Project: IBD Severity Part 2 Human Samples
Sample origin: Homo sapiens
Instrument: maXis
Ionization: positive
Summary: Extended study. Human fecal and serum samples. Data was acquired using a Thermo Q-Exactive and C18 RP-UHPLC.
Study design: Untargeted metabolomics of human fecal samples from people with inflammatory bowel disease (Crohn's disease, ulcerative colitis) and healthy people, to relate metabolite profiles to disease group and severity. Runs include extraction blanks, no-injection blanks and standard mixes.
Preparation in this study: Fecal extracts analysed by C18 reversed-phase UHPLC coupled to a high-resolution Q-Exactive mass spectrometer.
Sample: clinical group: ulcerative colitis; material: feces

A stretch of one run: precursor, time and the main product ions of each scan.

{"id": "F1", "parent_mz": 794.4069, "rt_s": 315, "peaks": [[73.0261, 0.058], [166.0879, 0.061], [180.0999, 0.073], [279.1443, 0.143], [303.1705, 0.089], [313.1555, 0.115], [325.1489, 0.123], [381.1704, 0.086], [492.2458, 0.516], [493.2424, 0.157], [504.2390, 0.174], [573.2050, 0.055], [591.3191, 0.060], [794.4095, 1.000]]}

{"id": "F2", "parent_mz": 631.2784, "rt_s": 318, "peaks": [[180.1005, 0.261], [329.1172, 0.461], [347.1262, 0.600], [348.1307, 0.203], [365.1384, 0.823], [366.1399, 0.153], [377.1387, 0.098], [401.1357, 0.136], [452.1865, 0.169], [506.1938, 0.284], [507.1987, 0.097], [508.2113, 0.399], [509.2176, 0.146], [631.2808, 1.000]]}

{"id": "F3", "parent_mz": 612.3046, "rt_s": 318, "peaks": [[180.1009, 0.154], [202.0822, 0.092], [303.1696, 0.527], [304.1728, 0.078], [313.1515, 1.000], [314.1530, 0.125], [325.1511, 0.706], [326.1548, 0.084], [468.2502, 0.080], [469.2560, 0.029], [490.2316, 0.106], [491.2351, 0.025], [508.2133, 0.038], [593.3312, 0.046]]}

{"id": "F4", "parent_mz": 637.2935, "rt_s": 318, "peaks": [[224.0650, 0.346], [301.1541, 0.355], [313.1501, 0.230], [335.1334, 1.000], [336.1339, 0.186], [345.1469, 0.133], [347.1349, 0.414], [387.1276, 0.496], [388.1309, 0.155], [389.1451, 0.130], [512.2151, 0.304], [617.2939, 0.351], [618.2946, 0.147], [637.2980, 0.929]]}

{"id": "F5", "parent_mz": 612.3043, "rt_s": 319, "peaks": [[180.1007, 0.157], [181.1039, 0.030], [202.0823, 0.106], [303.1691, 0.518], [304.1726, 0.092], [313.1510, 1.000], [314.1545, 0.113], [325.1515, 0.584], [326.1547, 0.095], [347.1274, 0.023], [468.2498, 0.075], [490.2303, 0.101], [508.2133, 0.035], [593.3326, 0.035]]}

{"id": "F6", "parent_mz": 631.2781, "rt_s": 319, "peaks": [[180.1008, 0.204], [303.1687, 0.069], [329.1158, 0.363], [347.1259, 0.795], [348.1292, 0.154], [359.1259, 0.092], [365.1383, 0.576], [366.1391, 0.130], [377.1336, 0.085], [452.1862, 0.187], [506.1972, 0.268], [508.2093, 0.369], [509.2107, 0.087], [631.2812, 1.000]]}

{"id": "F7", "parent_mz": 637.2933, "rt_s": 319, "peaks": [[180.1001, 0.120], [224.0621, 0.400], [301.1523, 0.175], [313.1436, 0.133], [335.1332, 1.000], [336.1365, 0.194], [347.1336, 0.391], [348.1382, 0.114], [387.1295, 0.376], [388.1356, 0.185], [492.2065, 0.126], [512.2134, 0.324], [617.2902, 0.264], [637.2940, 0.714]]}

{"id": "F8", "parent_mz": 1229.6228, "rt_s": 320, "peaks": [[593.3288, 0.051], [615.3183, 1.000], [616.3170, 0.351], [617.3204, 0.098], [631.2801, 0.232], [632.2905, 0.127], [633.2844, 0.122], [635.2912, 0.060], [637.2986, 0.777], [638.3021, 0.267], [639.2933, 0.129], [1225.6213, 0.361], [1226.6279, 0.287], [1227.6195, 0.152]]}

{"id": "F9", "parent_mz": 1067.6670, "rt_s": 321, "peaks": [[303.1685, 0.026], [615.3136, 1.000], [616.3178, 0.348], [617.3233, 0.129], [618.3284, 0.025], [631.2820, 0.129], [632.2885, 0.035], [633.2859, 0.029], [637.2979, 0.024]]}

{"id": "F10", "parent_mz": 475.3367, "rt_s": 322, "peaks": [[145.1020, 0.026], [147.1154, 0.032], [180.1008, 0.070], [395.2229, 0.042], [413.2424, 0.062], [431.2456, 0.120], [432.2512, 0.038], [449.2554, 0.086], [450.2565, 0.044], [467.2758, 0.060], [468.2749, 0.027], [473.2736, 0.040], [473.3264, 0.036], [475.3391, 1.000]]}

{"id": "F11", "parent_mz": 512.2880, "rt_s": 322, "peaks": [[180.1009, 0.839], [181.1101, 0.065], [259.1808, 0.080], [303.1693, 1.000], [304.1732, 0.290], [316.1432, 0.721], [317.1496, 0.131], [317.6559, 0.080], [329.1185, 0.255], [347.1264, 0.460], [348.1286, 0.124], [365.1363, 0.560], [366.1378, 0.096], [509.2676, 0.092]]}

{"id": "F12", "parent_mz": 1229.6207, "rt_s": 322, "peaks": [[615.3148, 0.808], [616.3202, 0.307], [617.2974, 0.061], [631.2840, 0.117], [632.2844, 0.082], [633.2902, 0.091], [635.2733, 0.036], [637.2970, 1.000], [638.2997, 0.403], [639.3082, 0.131], [1225.6160, 0.478], [1226.6205, 0.382], [1227.6201, 0.181], [1229.6295, 0.088]]}

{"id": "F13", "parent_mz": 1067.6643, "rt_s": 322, "peaks": [[303.1661, 0.023], [615.3156, 1.000], [616.3181, 0.412], [617.3262, 0.098], [618.3279, 0.027], [631.2822, 0.140], [632.2864, 0.042], [637.2966, 0.029]]}

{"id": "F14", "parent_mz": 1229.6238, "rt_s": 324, "peaks": [[615.3157, 0.772], [616.3187, 0.319], [617.3098, 0.112], [618.3278, 0.044], [631.2831, 0.110], [632.2830, 0.117], [633.2912, 0.077], [637.2967, 1.000], [638.2993, 0.301], [639.3058, 0.076], [1225.6183, 0.523], [1226.6254, 0.295], [1227.6306, 0.149], [1229.6138, 0.039]]}

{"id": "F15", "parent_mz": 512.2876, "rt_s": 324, "peaks": [[124.0747, 0.102], [133.0988, 0.105], [180.1002, 1.000], [181.0996, 0.125], [303.1678, 0.708], [304.1706, 0.201], [316.1427, 0.317], [329.1155, 0.365], [347.1285, 0.646], [357.2816, 0.177], [359.1310, 0.114], [365.1379, 0.267], [509.3014, 0.152], [510.3040, 0.101]]}

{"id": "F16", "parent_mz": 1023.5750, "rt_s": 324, "peaks": [[507.2889, 0.028], [540.3024, 0.029], [575.3219, 0.049], [615.3120, 0.769], [616.3165, 0.289], [617.3242, 0.110], [619.3406, 0.031], [631.2809, 1.000], [632.2832, 0.319], [633.2834, 0.096], [634.2892, 0.034], [637.2910, 0.087], [953.4806, 0.028], [961.3920, 0.027]]}

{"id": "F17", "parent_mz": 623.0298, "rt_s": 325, "peaks": [[289.9384, 0.043], [331.9541, 0.059], [351.9614, 0.056], [393.9700, 0.172], [413.9781, 0.096], [415.9688, 0.089], [455.9874, 0.120], [457.9807, 0.071], [475.9923, 0.158], [477.9871, 0.319], [540.0058, 0.770], [541.0069, 0.104], [558.0167, 0.297], [623.0315, 1.000]]}

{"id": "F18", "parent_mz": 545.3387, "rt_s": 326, "peaks": [[124.0740, 0.075], [142.9369, 0.131], [162.1103, 1.000], [163.1123, 0.131], [173.1318, 0.089], [180.1015, 0.190], [303.1695, 0.079], [306.1836, 0.085], [383.2009, 0.114], [421.2299, 0.072], [485.2259, 0.138], [542.3321, 0.079], [543.3270, 0.324], [545.3454, 0.254]]}

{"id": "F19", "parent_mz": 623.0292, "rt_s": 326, "peaks": [[289.9410, 0.056], [301.1531, 0.054], [351.9607, 0.063], [393.9684, 0.140], [413.9736, 0.096], [415.9705, 0.176], [455.9856, 0.159], [457.9839, 0.054], [475.9937, 0.172], [477.9870, 0.320], [540.0059, 0.872], [541.0121, 0.065], [558.0168, 0.346], [623.0327, 1.000]]}

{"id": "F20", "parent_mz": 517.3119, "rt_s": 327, "peaks": [[413.2388, 0.058], [429.2289, 0.222], [430.2383, 0.128], [447.2388, 0.322], [448.2449, 0.144], [449.2517, 0.079], [463.2862, 0.066], [465.2520, 1.000], [466.2561, 0.277], [467.2651, 0.081], [468.2745, 0.061], [493.2485, 0.091], [515.3015, 0.125], [517.3160, 0.256]]}

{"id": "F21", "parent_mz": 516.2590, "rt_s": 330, "peaks": [[135.1146, 0.040], [213.1641, 0.045], [429.2306, 0.242], [430.2346, 0.127], [431.2463, 0.099], [447.2430, 0.235], [448.2445, 0.068], [449.2533, 0.089], [463.2826, 0.070], [465.2498, 1.000], [466.2526, 0.211], [467.2621, 0.071], [483.2592, 0.049], [513.2840, 0.050]]}

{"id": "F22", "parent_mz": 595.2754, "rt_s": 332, "peaks": [[180.1007, 0.077], [303.1688, 0.042], [308.1245, 0.599], [309.1284, 0.116], [310.1399, 1.000], [311.1434, 0.187], [326.1350, 0.053]]}

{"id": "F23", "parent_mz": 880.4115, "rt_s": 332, "peaks": [[308.1251, 1.000], [309.1281, 0.184], [310.1406, 0.785], [311.1430, 0.192], [312.1460, 0.020], [326.1351, 0.129], [327.1391, 0.028], [593.2607, 0.046], [595.2733, 0.021]]}

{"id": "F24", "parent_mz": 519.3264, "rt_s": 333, "peaks": [[119.0857, 0.134], [121.1012, 0.079], [171.1183, 0.093], [180.0985, 0.069], [335.2260, 0.068], [395.2240, 0.072], [429.2259, 0.115], [431.2501, 0.103], [447.2530, 0.111], [465.2587, 0.135], [501.3219, 0.068], [503.3359, 0.080], [517.3098, 0.579], [519.3304, 1.000]]}

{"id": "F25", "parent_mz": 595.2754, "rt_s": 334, "peaks": [[180.1005, 0.124], [181.1035, 0.022], [303.1694, 0.107], [308.1251, 0.782], [309.1293, 0.128], [310.1406, 1.000], [311.1430, 0.163], [312.1540, 0.023], [326.1360, 0.071], [327.1424, 0.024], [344.1708, 0.031], [592.3868, 0.030]]}

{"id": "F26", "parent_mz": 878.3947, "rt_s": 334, "peaks": [[308.1246, 1.000], [309.1268, 0.195], [310.1403, 0.593], [311.1456, 0.123], [326.1380, 0.061], [483.2318, 0.042], [489.2497, 0.032], [491.3013, 0.029], [505.2397, 0.024], [593.2690, 0.036], [594.2624, 0.022]]}

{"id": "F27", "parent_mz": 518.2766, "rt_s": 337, "peaks": [[395.2266, 0.262], [396.2302, 0.054], [413.2347, 0.735], [414.2389, 0.202], [415.2381, 0.072], [431.2463, 1.000], [432.2512, 0.251], [449.2571, 0.897], [450.2612, 0.233], [467.2674, 0.445], [468.2731, 0.101], [495.2600, 0.128], [496.2723, 0.058], [515.3669, 0.051]]}

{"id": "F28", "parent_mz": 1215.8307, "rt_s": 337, "peaks": [[821.5208, 0.041], [823.5400, 1.000], [824.5435, 0.558], [825.5453, 0.141], [826.5609, 0.024], [829.5527, 0.033], [841.5514, 0.025], [1215.8374, 0.150]]}

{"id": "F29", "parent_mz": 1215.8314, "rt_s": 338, "peaks": [[819.5081, 0.033], [820.5099, 0.062], [821.5239, 0.543], [822.5262, 0.335], [823.5408, 1.000], [824.5414, 0.422], [825.5435, 0.168], [826.5411, 0.039], [827.5483, 0.041], [830.5621, 0.021], [1213.8113, 0.072], [1215.8361, 0.104]]}

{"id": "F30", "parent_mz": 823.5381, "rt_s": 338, "peaks": [[357.2798, 0.074], [373.2715, 0.044], [417.3319, 0.042], [429.2269, 0.080], [431.2511, 0.117], [435.2478, 0.133], [436.2475, 0.053], [451.2658, 0.042], [465.2512, 0.057], [467.2686, 0.047], [805.5350, 0.134], [806.5267, 0.048], [821.5186, 0.375], [823.5385, 1.000]]}

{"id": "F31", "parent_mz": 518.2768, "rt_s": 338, "peaks": [[395.2250, 0.172], [413.2363, 0.650], [414.2371, 0.213], [429.2307, 0.101], [431.2459, 0.870], [432.2490, 0.236], [447.2408, 0.248], [449.2563, 1.000], [450.2609, 0.297], [465.2501, 0.233], [467.2679, 0.667], [468.2707, 0.200], [495.2629, 0.205], [515.3010, 0.090]]}

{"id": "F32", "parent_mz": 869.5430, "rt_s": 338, "peaks": [[413.2683, 0.389], [415.2838, 0.161], [473.2276, 0.129], [475.3083, 0.093], [479.2235, 0.110], [481.2316, 0.114], [481.2652, 0.093], [482.2295, 0.097], [820.5156, 0.093], [821.5272, 0.911], [822.5312, 0.493], [823.5421, 1.000], [824.5487, 0.559], [825.5437, 0.195]]}

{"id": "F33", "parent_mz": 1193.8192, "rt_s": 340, "peaks": [[413.2660, 0.979], [414.2695, 0.247], [415.2720, 0.034], [431.2748, 0.032], [605.3961, 0.055], [605.8961, 0.055], [606.3982, 0.024], [803.5443, 1.000], [804.5470, 0.505], [805.5508, 0.151], [806.5558, 0.022]]}

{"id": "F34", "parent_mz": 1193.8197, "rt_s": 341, "peaks": [[413.2656, 0.938], [414.2688, 0.234], [415.2723, 0.060], [431.2753, 0.036], [605.3966, 0.033], [803.5427, 1.000], [804.5474, 0.514], [805.5488, 0.163], [806.5508, 0.035]]}

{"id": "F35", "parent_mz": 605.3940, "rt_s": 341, "peaks": [[309.2593, 0.097], [337.2531, 0.066], [355.2611, 0.166], [357.2801, 0.055], [373.2732, 0.312], [391.2883, 0.052], [392.2509, 0.083], [392.7519, 0.047], [401.2516, 0.432], [401.7543, 0.240], [410.2571, 1.000], [410.7578, 0.533], [411.2635, 0.152], [605.3939, 0.630]]}

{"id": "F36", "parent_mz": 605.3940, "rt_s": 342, "peaks": [[303.1706, 0.167], [309.2573, 0.097], [355.2656, 0.181], [373.2723, 0.219], [374.2740, 0.117], [401.2526, 0.338], [401.7524, 0.225], [409.2524, 0.086], [410.2577, 1.000], [410.7568, 0.480], [411.2571, 0.142], [411.7589, 0.080], [603.3407, 0.081], [605.3959, 0.653]]}

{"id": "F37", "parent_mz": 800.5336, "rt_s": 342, "peaks": [[391.2830, 0.105], [392.2871, 0.029], [408.3112, 0.023], [411.2490, 0.054], [413.2658, 1.000], [414.2697, 0.144], [431.2732, 0.031], [605.3948, 0.043], [605.8973, 0.034]]}

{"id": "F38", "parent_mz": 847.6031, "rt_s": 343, "peaks": [[373.2780, 0.046], [392.2853, 0.043], [411.2489, 0.180], [412.2510, 0.038], [413.2660, 1.000], [414.2698, 0.345], [415.2739, 0.052], [431.2807, 0.077], [455.2593, 0.056], [455.3109, 0.049], [457.2582, 0.045], [457.3278, 0.357], [458.3334, 0.129], [459.3456, 0.084]]}

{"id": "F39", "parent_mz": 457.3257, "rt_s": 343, "peaks": [[95.0838, 0.031], [121.0983, 0.030], [197.1321, 0.029], [309.2528, 0.030], [413.2664, 1.000], [414.2678, 0.519], [415.2689, 0.098], [417.2373, 0.028], [419.2314, 0.037], [429.2329, 0.047], [447.2412, 0.048], [448.2437, 0.031], [455.3202, 0.034], [457.3302, 0.165]]}

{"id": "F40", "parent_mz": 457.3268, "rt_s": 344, "peaks": [[95.0829, 0.059], [121.0999, 0.089], [145.0969, 0.060], [161.0943, 0.064], [173.1273, 0.060], [213.1586, 0.065], [413.2668, 1.000], [414.2717, 0.338], [415.2772, 0.083], [437.2333, 0.068], [445.2267, 0.140], [446.2321, 0.085], [455.3052, 0.096], [457.3308, 0.447]]}

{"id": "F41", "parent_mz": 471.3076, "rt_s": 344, "peaks": [[81.0692, 0.074], [135.1136, 0.094], [147.1125, 0.100], [427.2132, 0.528], [428.2169, 0.192], [429.2273, 0.121], [433.2328, 0.243], [435.2489, 0.127], [436.2492, 0.133], [445.2253, 0.967], [446.2242, 0.112], [447.2424, 0.121], [463.2314, 0.145], [471.3055, 1.000]]}

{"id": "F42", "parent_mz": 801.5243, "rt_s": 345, "peaks": [[161.1364, 0.028], [255.2117, 0.038], [393.2675, 0.033], [411.2503, 1.000], [412.2527, 0.247], [413.2644, 0.300], [414.2689, 0.100], [426.1564, 0.027], [429.2602, 0.031], [431.2848, 0.059], [458.3276, 0.029], [798.4420, 0.033]]}

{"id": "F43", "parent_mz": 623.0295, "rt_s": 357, "peaks": [[331.9530, 0.114], [351.9620, 0.076], [352.9399, 0.053], [393.9678, 0.155], [413.9749, 0.110], [415.9725, 0.113], [455.9884, 0.222], [457.9831, 0.060], [475.9938, 0.165], [477.9890, 0.359], [540.0060, 1.000], [541.0090, 0.153], [558.0180, 0.238], [623.0326, 0.922]]}

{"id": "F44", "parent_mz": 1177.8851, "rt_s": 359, "peaks": [[339.2672, 0.024], [357.2785, 0.769], [358.2818, 0.192], [359.2853, 0.027], [375.2891, 0.406], [376.2927, 0.105], [393.2995, 0.077], [767.5845, 0.118], [768.5880, 0.061], [785.5947, 1.000], [786.5978, 0.595], [787.6017, 0.170], [788.6054, 0.027]]}

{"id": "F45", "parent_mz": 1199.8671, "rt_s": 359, "peaks": [[415.2820, 0.635], [416.2856, 0.158], [417.2891, 0.028], [433.2924, 0.092], [434.2962, 0.021], [608.4201, 0.037], [608.9222, 0.031], [807.5767, 1.000], [808.5804, 0.512], [809.5830, 0.141], [810.5869, 0.022]]}

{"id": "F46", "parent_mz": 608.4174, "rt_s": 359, "peaks": [[339.2676, 0.041], [357.2787, 1.000], [358.2811, 0.277], [359.2855, 0.035], [403.2655, 0.053], [412.2729, 0.096], [412.7758, 0.038], [421.2787, 0.050], [421.7812, 0.038], [431.2459, 0.039], [449.2560, 0.079], [467.2671, 0.048], [599.4161, 0.037], [608.4197, 0.137]]}

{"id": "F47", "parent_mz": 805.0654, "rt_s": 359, "peaks": [[357.2793, 0.051], [410.3271, 0.024], [413.2658, 0.044], [415.2818, 1.000], [416.2850, 0.210], [417.2872, 0.026], [433.2923, 0.155], [434.2959, 0.033], [608.4197, 0.285], [608.9218, 0.208], [609.4227, 0.101], [609.9229, 0.032]]}

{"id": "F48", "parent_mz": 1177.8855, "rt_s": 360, "peaks": [[339.2684, 0.020], [357.2787, 0.678], [358.2822, 0.170], [359.2850, 0.024], [375.2893, 0.346], [376.2926, 0.089], [393.3000, 0.064], [767.5844, 0.101], [768.5875, 0.051], [783.5778, 0.020], [785.5945, 1.000], [786.5981, 0.521], [787.6017, 0.146], [788.6048, 0.023]]}

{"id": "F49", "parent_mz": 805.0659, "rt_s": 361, "peaks": [[357.2787, 0.069], [413.2664, 0.335], [414.2690, 0.093], [415.2816, 1.000], [416.2855, 0.205], [417.2870, 0.027], [433.2927, 0.162], [434.2959, 0.032], [607.4117, 0.041], [607.9137, 0.037], [608.4196, 0.268], [608.9221, 0.189], [609.4236, 0.082], [609.9265, 0.032]]}

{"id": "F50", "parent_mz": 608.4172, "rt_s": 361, "peaks": [[339.2665, 0.050], [357.2780, 1.000], [358.2815, 0.269], [402.2600, 0.044], [403.2692, 0.044], [411.2642, 0.069], [411.7685, 0.039], [412.2728, 0.079], [412.7737, 0.038], [421.2789, 0.045], [431.2482, 0.044], [449.2585, 0.071], [467.2677, 0.041], [608.4193, 0.082]]}

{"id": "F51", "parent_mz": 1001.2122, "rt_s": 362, "peaks": [[357.2804, 0.024], [606.3438, 0.028], [607.4112, 0.201], [607.9131, 0.167], [608.4188, 1.000], [608.9210, 0.727], [609.4211, 0.289], [609.9240, 0.093], [610.4196, 0.063], [785.5879, 0.036], [804.5634, 0.132], [805.0690, 0.129], [805.5704, 0.059], [823.5421, 0.028]]}

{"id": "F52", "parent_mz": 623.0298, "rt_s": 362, "peaks": [[351.9570, 0.059], [353.9567, 0.040], [393.9686, 0.120], [413.9737, 0.059], [415.9691, 0.066], [455.9868, 0.092], [457.9819, 0.039], [475.9940, 0.104], [477.9897, 0.292], [540.0052, 0.867], [541.0041, 0.061], [558.0165, 0.224], [602.0159, 0.040], [623.0319, 1.000]]}

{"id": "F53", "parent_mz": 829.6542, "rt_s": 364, "peaks": [[299.2575, 0.227], [357.2775, 1.000], [358.2860, 0.212], [383.3294, 0.884], [384.3303, 0.244], [401.3405, 0.303], [402.3532, 0.088], [422.2663, 0.151], [435.2462, 0.108], [435.7583, 0.115], [436.2573, 0.106], [437.2634, 0.306], [440.2772, 0.886], [441.2791, 0.210]]}

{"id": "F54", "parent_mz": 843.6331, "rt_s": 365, "peaks": [[177.1245, 0.051], [357.2811, 0.155], [358.2767, 0.087], [397.3109, 0.691], [398.3101, 0.234], [413.3034, 0.052], [415.3204, 1.000], [416.3244, 0.331], [417.3339, 0.076], [449.2280, 0.067], [449.2918, 0.161], [450.2926, 0.096], [473.3197, 0.056], [529.3168, 0.054]]}

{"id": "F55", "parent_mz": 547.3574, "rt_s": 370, "peaks": [[83.0152, 0.063], [93.0676, 0.074], [121.0996, 0.078], [197.1273, 0.061], [213.0923, 0.057], [219.1436, 0.065], [220.9351, 0.075], [319.1619, 0.064], [517.2147, 0.063], [527.3291, 0.064], [529.3480, 0.071], [545.2949, 0.065], [545.3444, 0.490], [547.3631, 1.000]]}

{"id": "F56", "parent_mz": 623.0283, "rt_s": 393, "peaks": [[269.9371, 0.060], [290.9298, 0.048], [331.9510, 0.088], [351.9576, 0.063], [393.9670, 0.156], [413.9740, 0.069], [415.9743, 0.123], [455.9871, 0.164], [475.9988, 0.153], [477.9883, 0.383], [540.0065, 1.000], [541.0121, 0.095], [558.0143, 0.341], [623.0305, 0.989]]}

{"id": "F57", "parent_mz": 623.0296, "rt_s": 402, "peaks": [[289.9427, 0.055], [331.9524, 0.041], [393.9721, 0.100], [413.9739, 0.061], [415.9723, 0.077], [455.9903, 0.119], [475.9939, 0.119], [477.9889, 0.250], [539.2692, 0.043], [540.0071, 0.738], [541.0098, 0.049], [558.0137, 0.200], [623.0319, 1.000]]}

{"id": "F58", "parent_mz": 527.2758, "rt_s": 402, "peaks": [[81.0687, 0.042], [93.0654, 0.057], [95.0842, 0.046], [137.1313, 0.050], [142.9371, 1.000], [187.1494, 0.094], [249.1630, 0.042], [250.0150, 0.037], [349.2324, 0.044], [379.0606, 0.039], [417.3243, 0.038], [525.2689, 0.048], [525.3140, 0.084]]}

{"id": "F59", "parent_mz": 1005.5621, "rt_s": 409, "peaks": [[366.1320, 0.032], [575.3767, 0.023], [622.4193, 0.038], [629.2724, 0.288], [630.2661, 0.131], [633.3737, 0.025], [647.2740, 1.000], [648.2788, 0.361], [649.2109, 0.023], [649.2858, 0.099], [651.2782, 0.025], [791.5548, 0.027], [792.0529, 0.076], [1003.5535, 0.025]]}

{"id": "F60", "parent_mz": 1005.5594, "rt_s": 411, "peaks": [[199.1234, 0.047], [301.1537, 0.051], [540.3430, 0.043], [629.2653, 0.271], [630.2651, 0.285], [631.2694, 0.055], [647.2764, 1.000], [648.2776, 0.426], [649.2837, 0.073]]}
